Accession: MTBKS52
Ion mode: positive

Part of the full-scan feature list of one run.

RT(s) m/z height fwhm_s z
704 101.011 1.0e1 13 -
704 114.972 1.0e1 4 -
704 101.507 8.1e0 8 -
705 115.966 2.8e1 16 -
705 142.987 1.2e1 3 -
705 114.013 6.7e0 7 -
708 159.968 1.3e1 11 -
708 144.984 7.6e0 4 -
709 157.991 1.5e1 3 -
709 102.511 6.3e0 4 -
709 139.989 5.2e1 13 -
709 143.960 4.6e1 9 -
709 313.909 7.1e0 3 -
710 303.894 9.1e0 4 -
710 140.960 1.4e1 4 -
711 100.011 2.3e1 4 -
712 101.072 1.2e1 15 -
712 241.886 3.0e1 8 -
713 243.885 1.4e1 3 -
714 117.964 1.6e1 3 -
714 130.969 2.0e1 7 -
715 139.988 5.4e1 5 -
715 660.490 2.0e1 4 -
715 489.262 4.1e1 6 -
716 507.272 2.1e1 6 -
716 154.994 1.9e1 4 -
716 243.882 1.5e1 5 -
716 159.964 1.2e1 2 -
716 112.966 1.1e1 4 -
716 433.234 2.6e1 11 -
716 261.221 1.5e1 5 -
716 111.982 1.3e1 3 -
716 110.518 1.2e1 5 -
717 101.508 8.7e0 3 -
718 143.963 3.3e1 11 -
718 145.959 2.1e1 5 -
718 599.434 1.0e1 3 -
718 144.984 1.2e1 6 -
718 371.273 9.1e0 6 -
719 572.438 4.7e1 4 -
719 556.435 8.1e0 3 -
719 245.878 1.4e1 4 -
719 555.400 1.0e1 5 -
720 533.367 2.6e1 6 -
720 512.414 2.3e1 3 -
720 111.980 1.8e1 3 -
720 102.093 1.3e1 11 -
720 393.318 8.1e0 4 -
721 498.395 2.7e1 7 -
721 511.379 1.8e1 5 -
721 107.071 7.1e0 5 -
721 241.885 2.7e1 5 -
722 291.258 5.5e1 5 -
722 489.339 4.7e1 5 -
722 322.292 2.2e1 6 -
722 100.011 2.0e1 7 -
722 156.979 1.6e1 6 -
722 139.990 5.4e1 7 -
722 415.306 2.2e1 4 -
722 112.960 1.2e1 8 -
722 151.099 1.0e1 3 -
722 102.507 6.8e0 4 -
723 467.355 2.5e1 5 -
724 468.391 5.2e1 5 -
724 154.988 3.3e1 6 -
724 367.326 2.1e1 4 -
724 115.966 3.4e1 13 -
724 140.954 1.1e1 4 -
725 140.994 3.2e1 4 -
725 112.518 2.8e1 6 -
725 352.310 2.7e1 3 -
725 137.968 1.1e1 4 -
725 113.964 5.2e1 11 -
725 243.887 1.8e1 5 -
725 140.959 1.4e1 5 -
726 113.018 2.2e1 6 -
726 158.001 1.2e1 3 -
726 144.986 1.1e1 4 -
726 178.988 8.6e0 6 -
727 242.877 7.1e0 6 -
727 139.986 4.8e1 7 -
727 171.996 7.1e0 3 -
728 102.089 1.1e1 3 -
729 371.288 2.2e1 6 -
729 112.519 3.1e1 13 1
729 130.970 1.4e1 4 -
729 201.007 1.0e1 4 -
730 277.178 4.5e1 6 -
730 101.074 1.4e1 5 -
730 101.510 1.1e1 12 -
730 101.009 1.1e1 10 -
730 102.506 7.1e0 3 -
731 243.893 1.6e1 3 -
732 597.289 2.1e1 7 -
732 256.903 1.0e1 3 -
732 117.961 9.1e0 5 -
732 101.014 8.1e0 5 -
733 113.015 2.7e1 24 -
733 579.297 5.5e1 5 1
733 241.887 3.1e1 7 -
733 114.966 8.1e0 5 -
734 361.239 2.4e1 5 -
734 128.950 2.1e1 9 -
734 130.966 1.7e1 14 -
735 327.253 1.5e1 4 -
735 112.964 1.3e1 7 -
735 144.979 9.1e0 4 -
735 371.280 1.9e1 5 -
735 102.092 1.2e1 6 -
735 110.518 9.9e0 6 -
736 444.339 1.3e1 2 -
736 433.235 1.2e1 4 -
736 114.013 9.1e0 11 -
736 428.327 6.6e0 4 -
736 184.983 4.2e1 3 -
738 165.984 1.4e1 6 -
738 114.018 8.1e0 4 -
738 223.991 1.8e1 11 -
738 155.004 1.2e1 3 -
738 142.992 1.2e1 8 -
739 143.960 4.7e1 30 -
739 349.298 9.1e0 3 -
740 101.072 1.6e1 6 -
740 117.964 1.3e1 5 -
740 100.963 9.1e0 3 -
741 110.523 9.1e0 8 -
742 112.517 2.6e1 12 -
742 243.889 1.7e1 3 -
742 146.979 1.2e1 4 -
743 154.987 2.1e1 4 -
743 223.987 2.0e1 8 -
743 145.955 2.1e1 4 -
745 101.065 1.4e1 5 -
745 410.348 8.1e0 4 -
745 108.962 7.1e0 5 -
745 154.969 1.4e1 5 -
745 114.014 1.0e1 4 -
746 101.070 1.3e1 6 -
747 158.961 4.5e1 10 -
747 102.090 1.2e1 9 -
747 113.967 4.7e1 3 -
747 145.952 1.6e1 5 -
748 182.968 4.3e1 5 -
748 241.883 3.0e1 7 -
749 401.299 1.0e1 4 -
749 111.983 9.3e0 5 -
749 242.883 7.1e0 5 -
750 101.072 1.2e1 4 -
750 113.964 4.7e1 13 -
751 100.012 1.7e1 29 -
751 223.988 1.6e1 5 -
751 117.957 1.6e1 7 -
752 286.911 1.1e1 9 -
753 412.209 9.1e0 5 -
753 154.968 2.5e1 5 -
753 111.978 1.5e1 5 -
753 156.990 1.4e1 6 -
753 101.011 1.0e1 9 -
753 159.971 8.1e0 6 -
754 130.963 2.2e1 7 -
754 100.960 6.9e0 4 -
755 128.951 2.2e1 6 -
755 101.074 1.4e1 3 -
755 149.024 3.4e1 6 -
755 336.299 1.1e1 3 -
756 429.309 1.2e1 3 -
756 112.961 9.1e0 7 -
756 125.964 8.1e0 5 -
756 117.961 1.3e1 5 -
757 115.965 3.0e1 24 -
757 102.093 1.0e1 4 -
757 101.007 8.1e0 8 -
758 111.984 1.2e1 3 -
758 242.889 9.9e0 7 -
758 284.915 9.1e0 6 -
758 495.400 7.1e0 4 -
759 113.014 3.0e1 21 -
759 165.984 2.2e1 6 -
759 167.985 7.1e0 3 -
760 101.069 1.5e1 4 -
760 110.960 8.1e0 4 -
760 100.953 7.1e0 7 -
761 110.020 4.1e1 6 -
761 473.343 2.4e1 9 -
761 159.966 6.6e0 3 -
762 101.075 1.2e1 4 -
762 243.887 3.1e1 6 -
762 138.970 1.2e1 4 -
762 149.020 9.4e0 2 -
763 124.969 9.1e0 3 -
763 101.507 1.4e1 15 -
763 201.010 1.2e1 5 -
763 144.985 9.1e0 4 -
764 182.969 4.5e1 6 -
764 145.952 2.7e1 6 -
764 101.011 9.1e0 7 -
765 140.993 3.4e1 12 -
765 115.963 3.1e1 11 -
765 588.367 7.1e0 4 -
766 117.960 1.9e1 7 -
